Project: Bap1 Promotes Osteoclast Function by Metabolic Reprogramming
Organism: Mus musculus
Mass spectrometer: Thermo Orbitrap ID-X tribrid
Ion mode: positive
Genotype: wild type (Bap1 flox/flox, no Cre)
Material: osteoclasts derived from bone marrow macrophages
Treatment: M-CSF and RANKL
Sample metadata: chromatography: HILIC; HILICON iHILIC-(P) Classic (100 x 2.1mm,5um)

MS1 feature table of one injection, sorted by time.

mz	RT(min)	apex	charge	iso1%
248.170	1.96	1.0e4	-	-
581.353	1.99	1.4e5	2	69
141.066	1.99	1.1e5	-	-
561.267	1.99	7.0e4	1	29
190.107	1.99	3.6e4	-	-
359.104	1.99	2.6e4	-	-
151.087	1.99	2.3e4	-	-
488.271	1.99	2.2e4	-	-
236.059	1.99	2.2e4	-	-
475.251	1.99	2.2e4	-	-
296.089	1.99	2.1e4	-	-
130.050	1.99	2.0e4	-	-
352.124	1.99	2.0e4	-	-
121.051	1.99	2.0e4	-	-
461.215	1.99	1.8e4	-	-
572.304	1.99	1.6e4	-	-
376.706	1.99	1.6e4	-	-
219.098	1.99	1.5e4	-	-
75.055	1.99	1.2e4	-	-
316.103	1.99	1.2e4	-	-
599.261	1.99	1.2e4	-	-
171.102	1.99	1.1e4	-	-
148.060	2.02	5.5e4	-	-
609.531	2.02	2.3e4	-	-
121.966	2.02	1.7e4	-	-
194.118	2.02	1.6e4	-	-
418.175	2.02	1.6e4	-	-
208.127	2.02	1.6e4	-	-
125.090	2.02	1.5e4	-	-
237.149	2.02	1.2e4	-	-
308.091	2.02	1.2e4	-	-
274.165	2.02	1.2e4	-	-
392.228	2.02	1.1e4	-	-
206.154	2.02	1.0e4	-	-
376.233	2.02	1.0e4	-	-
527.292	2.05	4.3e4	-	-
371.192	2.05	3.8e4	-	-
198.149	2.05	2.9e4	-	-
129.102	2.05	2.5e4	-	-
260.124	2.05	2.1e4	-	-
155.107	2.05	1.6e4	-	-
289.151	2.05	1.5e4	-	-
509.272	2.05	1.4e4	-	-
458.207	2.05	1.3e4	-	-
130.109	2.05	1.3e4	-	-
139.050	2.05	1.2e4	-	-
211.133	2.05	1.1e4	-	-
345.177	2.08	1.2e5	1	17
303.166	2.08	6.8e4	-	-
101.071	2.08	4.3e4	-	-
452.250	2.08	4.1e4	-	-
549.303	2.08	3.7e4	1	36
133.063	2.08	3.4e4	-	-
253.106	2.08	3.2e4	-	-
302.171	2.08	2.6e4	-	-
111.055	2.08	2.3e4	-	-
139.075	2.08	2.0e4	-	-
334.113	2.08	1.7e4	-	-
554.293	2.08	1.7e4	-	-
88.076	2.08	1.6e4	-	-
542.293	2.08	1.6e4	-	-
382.243	2.08	1.5e4	-	-
380.228	2.08	1.3e4	-	-
514.371	2.08	1.2e4	-	-
149.071	2.08	1.1e4	-	-
346.223	2.08	9.6e3	-	-
326.146	2.08	9.4e3	-	-
270.315	2.11	8.0e4	1	20
504.245	2.11	2.2e4	-	-
326.182	2.11	1.9e4	-	-
123.092	2.11	1.8e4	-	-
304.212	2.11	1.7e4	-	-
269.175	2.11	1.2e4	-	-
276.196	2.11	1.1e4	-	-
500.271	2.11	1.0e4	-	-
338.342	2.11	1.0e4	-	-
605.388	2.14	1.2e5	1	20
284.331	2.14	3.8e4	-	-
471.256	2.14	2.6e4	-	-
454.230	2.14	2.3e4	-	-
225.098	2.14	2.2e4	-	-
395.399	2.14	1.9e4	-	-
420.763	2.14	1.8e4	-	-
126.066	2.14	1.5e4	-	-
318.191	2.14	1.5e4	-	-
239.164	2.14	1.0e4	-	-
119.086	2.14	8.5e3	-	-
202.180	2.17	1.5e5	1	13
274.140	2.17	4.3e4	-	-
100.112	2.17	3.4e4	-	-
527.793	2.17	2.8e4	-	-
486.256	2.17	2.1e4	-	-
282.279	2.17	1.9e4	-	-
179.107	2.17	1.6e4	-	-
386.254	2.17	1.5e4	-	-
112.087	2.17	1.4e4	-	-
295.190	2.17	1.1e4	-	-
86.096	2.20	1.5e5	-	-
244.263	2.20	1.1e5	1	18
315.166	2.20	8.4e4	1	15
